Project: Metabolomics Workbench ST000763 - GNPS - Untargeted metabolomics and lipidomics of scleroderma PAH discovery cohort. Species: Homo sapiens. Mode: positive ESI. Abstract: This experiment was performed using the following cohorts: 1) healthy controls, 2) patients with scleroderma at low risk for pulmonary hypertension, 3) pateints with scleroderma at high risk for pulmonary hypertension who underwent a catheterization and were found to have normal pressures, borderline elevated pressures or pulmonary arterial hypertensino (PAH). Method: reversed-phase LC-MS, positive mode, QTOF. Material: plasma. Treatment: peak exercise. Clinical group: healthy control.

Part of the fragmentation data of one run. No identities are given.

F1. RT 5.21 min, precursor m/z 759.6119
{"mz_values": [184.073,701.558,759.610], "intensity_values": [24.6,100.0,18.7]}

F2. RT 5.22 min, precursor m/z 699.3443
{"mz_values": [184.075,516.464,540.469,595.174,601.519,639.156,640.468,682.393,697.519], "intensity_values": [18.2,5.8,5.9,9.3,12.5,100.0,19.4,13.3,40.4]}

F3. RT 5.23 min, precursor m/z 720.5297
{"mz_values": [184.073,185.074,262.252,280.263,346.013,461.790,500.484,501.484,518.496,519.498,621.346,650.417,680.431,690.992,691.495,695.485,718.244,720.533], "intensity_values": [4.7,0.8,0.9,0.9,0.5,1.7,6.2,0.8,6.7,0.8,1.4,0.8,2.1,6.0,1.6,0.6,0.7,100.0]}

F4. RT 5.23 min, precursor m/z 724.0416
{"mz_values": [540.473,541.477,664.465,665.469,724.039], "intensity_values": [46.7,63.5,57.5,100.0,10.8]}

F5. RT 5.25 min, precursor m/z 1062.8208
{"mz_values": [184.072,664.469,701.557,702.551,723.538,724.545,1062.822], "intensity_values": [14.1,13.3,100.0,6.5,91.3,12.1,82.9]}

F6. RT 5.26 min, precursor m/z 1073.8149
{"mz_values": [664.466,723.539,724.543,1073.810], "intensity_values": [10.7,100.0,10.7,64.8]}

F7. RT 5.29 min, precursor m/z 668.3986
{"mz_values": [159.081,215.144,231.079,253.122,539.256,595.318,623.360,651.381,668.409], "intensity_values": [10.2,6.6,5.1,6.6,14.9,100.0,8.9,81.8,33.8]}

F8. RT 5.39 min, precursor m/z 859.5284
{"mz_values": [413.266,469.364,599.500], "intensity_values": [100.0,18.9,4.7]}

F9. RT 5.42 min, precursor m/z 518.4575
{"mz_values": [88.113,95.089,100.118,128.116,431.356,431.379,460.255,483.301,518.457], "intensity_values": [26.0,2.7,5.0,3.1,13.3,3.8,7.8,8.0,100.0]}

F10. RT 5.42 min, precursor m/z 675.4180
{"mz_values": [184.072,614.198,615.163,615.185,616.173,617.177,657.525,675.427], "intensity_values": [17.9,2.1,3.5,3.2,3.0,10.0,2.9,100.0]}

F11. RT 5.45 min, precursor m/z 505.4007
{"mz_values": [59.062,115.093,371.326,470.374,505.395], "intensity_values": [76.0,3.3,7.7,5.5,100.0]}

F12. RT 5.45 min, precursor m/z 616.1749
{"mz_values": [498.152,557.164,557.388,614.192,616.173], "intensity_values": [0.7,11.2,7.4,0.8,100.0]}

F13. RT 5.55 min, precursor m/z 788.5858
{"mz_values": [184.072,730.538,788.581], "intensity_values": [14.6,100.0,48.0]}

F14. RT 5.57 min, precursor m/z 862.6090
{"mz_values": [184.073,602.523,743.465,802.534,804.551,818.511,845.493,845.546], "intensity_values": [7.6,13.9,4.1,8.2,100.0,4.1,4.2,9.9]}

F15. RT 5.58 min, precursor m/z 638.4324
{"mz_values": [88.114,335.179,453.125,509.187,565.250,621.310,638.432], "intensity_values": [28.4,1.8,2.2,7.5,7.1,42.5,100.0]}

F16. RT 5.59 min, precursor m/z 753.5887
{"mz_values": [184.073,548.483,569.451,570.460,694.451,753.584], "intensity_values": [31.4,1.6,1.4,7.2,12.2,100.0]}

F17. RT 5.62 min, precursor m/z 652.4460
{"mz_values": [101.110,102.129,551.307,635.335,635.362,652.447], "intensity_values": [2.4,20.6,2.5,2.0,17.9,100.0]}

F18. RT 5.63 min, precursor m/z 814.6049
{"mz_values": [184.074,756.552,814.605], "intensity_values": [11.5,100.0,24.5]}

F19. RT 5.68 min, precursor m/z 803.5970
{"mz_values": [219.174,220.178,221.181,413.265,620.473,730.469,744.464,786.532], "intensity_values": [100.0,80.7,21.8,6.3,17.7,4.9,19.2,36.4]}

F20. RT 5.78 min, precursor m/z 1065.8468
{"mz_values": [184.073,666.480,703.574,704.580,725.555,726.560,1065.844], "intensity_values": [12.8,9.5,100.0,5.2,59.0,4.5,28.8]}

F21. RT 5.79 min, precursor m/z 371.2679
{"mz_values": [86.098,118.920,129.057,136.931,162.947,184.076,222.022,240.029,252.148,264.269,268.259,354.375,362.259,362.762,371.264], "intensity_values": [1.5,2.8,3.2,2.5,21.5,2.2,7.4,1.2,1.3,12.0,1.5,1.7,28.1,4.9,100.0]}

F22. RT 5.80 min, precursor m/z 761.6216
{"mz_values": [184.074,703.574,761.625], "intensity_values": [23.7,100.0,22.9]}

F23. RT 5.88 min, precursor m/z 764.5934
{"mz_values": [184.074,623.504,706.536,751.570,756.558], "intensity_values": [69.6,13.3,100.0,4.5,4.7]}

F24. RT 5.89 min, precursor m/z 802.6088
{"mz_values": [184.073,219.174,220.178,619.468,743.459,744.551,785.527], "intensity_values": [17.1,100.0,42.3,27.0,29.8,99.8,23.8]}

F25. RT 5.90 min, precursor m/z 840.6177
{"mz_values": [184.073,782.568,840.612], "intensity_values": [11.6,100.0,50.0]}

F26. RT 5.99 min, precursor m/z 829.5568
{"mz_values": [184.073,624.508,645.483,646.488,769.479,770.480,771.575,829.553], "intensity_values": [0.8,1.5,2.1,12.7,1.6,17.0,0.7,100.0]}

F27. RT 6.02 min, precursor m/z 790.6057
{"mz_values": [184.073,369.352,404.389,605.542,649.515,732.552], "intensity_values": [18.7,27.5,10.2,7.1,4.8,100.0]}

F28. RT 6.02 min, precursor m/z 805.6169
{"mz_values": [184.073,622.487,645.490,746.488,782.572,787.598,805.618], "intensity_values": [24.1,1.6,1.2,1.7,2.4,1.2,100.0]}

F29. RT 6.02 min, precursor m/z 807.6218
{"mz_values": [86.098,125.001,184.073,184.961,185.075,804.995], "intensity_values": [4.2,10.0,100.0,4.0,40.5,21.8]}

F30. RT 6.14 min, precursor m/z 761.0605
{"mz_values": [125.000,184.074,185.076,186.078], "intensity_values": [4.3,100.0,33.1,14.6]}
